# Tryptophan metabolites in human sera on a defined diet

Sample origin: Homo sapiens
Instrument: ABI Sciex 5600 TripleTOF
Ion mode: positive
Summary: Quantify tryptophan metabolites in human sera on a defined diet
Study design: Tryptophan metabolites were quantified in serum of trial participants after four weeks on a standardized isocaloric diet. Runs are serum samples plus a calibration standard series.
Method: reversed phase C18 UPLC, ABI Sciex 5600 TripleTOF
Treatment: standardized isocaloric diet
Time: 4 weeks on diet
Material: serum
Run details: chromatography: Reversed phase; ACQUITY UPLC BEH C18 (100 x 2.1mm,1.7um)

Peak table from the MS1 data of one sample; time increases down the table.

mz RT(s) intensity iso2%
159.978 554 4.6e2 -
241.170 554 4.3e2 -
195.932 554 4.1e2 -
219.197 554 3.7e2 -
143.972 554 3.4e2 -
236.964 554 3.2e2 -
124.097 554 3.1e2 -
441.357 554 2.4e2 -
99.976 554 2.0e2 -
275.189 554 1.9e2 -
373.140 554 1.8e2 -
158.018 554 1.7e2 -
145.967 554 1.6e2 -
181.138 554 1.5e2 -
175.993 554 1.5e2 -
221.138 554 1.3e2 -
172.009 554 1.2e2 -
115.103 554 1.2e2 -
225.281 554 1.1e2 -
383.337 554 1.1e2 -
351.216 554 1.1e2 -
108.969 554 9.9e1 -
132.015 554 9.5e1 -
118.948 554 8.3e1 -
75.049 554 5.0e1 -
126.975 557 3.4e2 -
281.167 557 2.1e2 -
150.143 557 1.9e2 -
234.115 557 1.6e2 -
274.116 557 1.3e2 -
119.097 557 1.3e2 -
123.065 557 1.3e2 -
267.151 557 1.0e2 -
323.184 557 8.4e1 -
309.200 557 8.2e1 -
102.020 557 7.6e1 -
111.053 557 7.4e1 -
163.126 557 6.8e1 -
85.001 557 6.7e1 -
87.948 557 6.6e1 -
137.999 557 6.1e1 -
116.080 557 5.9e1 -
56.015 557 4.7e1 -
335.164 559 5.5e2 -
117.969 559 2.6e2 -
199.116 559 2.3e2 -
249.137 559 1.8e2 -
229.238 559 1.3e2 -
137.108 559 1.1e2 -
221.210 559 9.7e1 -
178.141 559 7.6e1 -
143.046 559 6.8e1 -
255.186 561 3.3e2 -
337.200 561 1.0e2 -
141.000 561 1.0e2 -
159.130 561 6.2e1 -
177.181 561 4.9e1 -
315.214 566 5.0e2 -
183.120 566 2.8e2 -
191.124 566 1.7e2 -
310.273 566 1.1e2 -
207.195 566 6.8e1 -
271.235 568 3.7e2 -
172.115 568 1.2e2 -
309.167 568 8.9e1 -
292.220 570 4.1e2 -
294.274 570 2.3e2 -
195.158 570 2.0e2 -
302.172 570 2.0e2 -
293.225 570 1.6e2 -
261.158 570 1.5e2 -
186.240 570 5.9e1 -
128.981 575 8.2e1 -
181.102 575 8.2e1 -
141.104 575 7.4e1 -
68.998 575 7.2e1 -
239.262 575 7.0e1 -
97.072 575 6.7e1 -
145.062 575 4.2e1 -
115.973 577 5.7e2 -
307.187 577 5.4e2 -
391.330 577 5.1e2 -
84.965 577 4.6e2 -
97.975 577 4.1e2 -
100.965 577 3.8e2 -
369.395 577 3.6e2 -
241.278 577 2.6e2 -
348.253 577 2.4e2 -
167.124 577 2.3e2 -
251.154 577 2.2e2 -
172.009 577 2.2e2 -
104.017 577 1.9e2 -
81.074 577 1.9e2 -
129.079 577 1.9e2 -
144.080 577 1.7e2 -
103.963 577 1.7e2 -
153.143 577 1.5e2 -
147.127 577 1.4e2 -
227.151 577 1.4e2 -
395.372 577 1.4e2 -
161.111 577 1.3e2 -
85.002 577 1.3e2 -
111.125 577 1.2e2 -
155.018 577 1.2e2 -
133.942 577 1.1e2 -
132.077 577 1.1e2 -
158.169 577 1.0e2 -
113.043 577 1.0e2 -
104.079 577 9.6e1 -
102.099 577 9.5e1 -
100.083 577 9.4e1 -
141.081 577 8.4e1 -
177.106 577 6.3e1 -
355.149 580 3.7e2 -
111.089 580 3.4e2 -
155.121 580 3.3e2 -
350.271 580 2.3e2 -
139.087 580 1.7e2 -
195.120 580 1.6e2 -
351.273 580 1.2e2 -
352.355 582 2.4e2 -
186.002 582 1.2e2 -
171.096 582 1.1e2 -
155.096 582 1.0e2 -
113.068 582 4.7e1 -
197.098 584 2.8e2 -
153.140 584 1.1e2 -
218.131 584 6.4e1 -
121.038 584 4.5e1 -
357.260 587 4.2e2 -
237.137 587 3.4e2 -
269.165 587 3.1e2 -
299.170 587 3.0e2 -
263.154 587 2.7e2 -
323.185 587 1.9e2 -
353.355 587 1.6e2 -
221.140 587 1.6e2 -
291.186 587 1.5e2 -
241.130 587 1.4e2 -
308.256 587 1.4e2 -
179.125 587 1.3e2 -
274.120 587 1.2e2 -
170.109 587 1.1e2 -
297.201 587 1.1e2 -
237.170 587 1.1e2 -
172.994 587 9.9e1 -
183.097 587 9.2e1 -
193.102 587 8.9e1 -
232.136 587 8.7e1 -
107.958 587 7.0e1 -
115.950 587 5.8e1 -
389.294 589 1.8e2 -
165.106 589 1.6e2 -
383.339 589 8.6e1 -
205.141 589 6.1e1 -
56.015 589 5.8e1 -
178.140 589 4.2e1 -
193.178 591 6.2e1 -
139.123 593 3.2e2 -
235.120 593 8.4e1 -
109.074 593 8.3e1 -
145.968 593 7.4e1 -
199.119 596 1.3e2 -
153.105 598 3.1e2 -
157.137 598 2.1e2 -
142.979 598 1.2e2 -
52.021 598 7.0e1 -
257.202 598 6.9e1 -
167.086 598 6.5e1 -
177.072 598 6.2e1 -
158.097 598 5.5e1 -
144.009 598 5.2e1 -
123.109 600 1.2e2 -
135.129 603 5.1e2 -
223.193 603 3.0e2 -
315.214 603 2.8e2 -
373.227 603 2.6e2 -
181.139 603 1.8e2 -
433.326 603 1.7e2 -
313.177 603 1.7e2 -
163.127 603 1.2e2 -
103.964 603 9.3e1 -
128.980 603 7.5e1 -
235.157 605 2.4e2 -
353.236 605 2.4e2 -
277.172 605 1.6e2 -
223.155 605 1.5e2 -
239.183 605 1.4e2 -
140.001 605 1.3e2 -
116.984 605 1.2e2 -
295.148 605 1.1e2 -
211.154 605 9.7e1 -
184.903 605 6.8e1 -
90.953 605 5.6e1 -
243.910 605 4.4e1 -
74.943 605 4.3e1 -
285.208 607 6.0e1 -
166.102 610 1.4e2 -
122.974 610 1.2e2 -
144.115 610 1.1e2 -
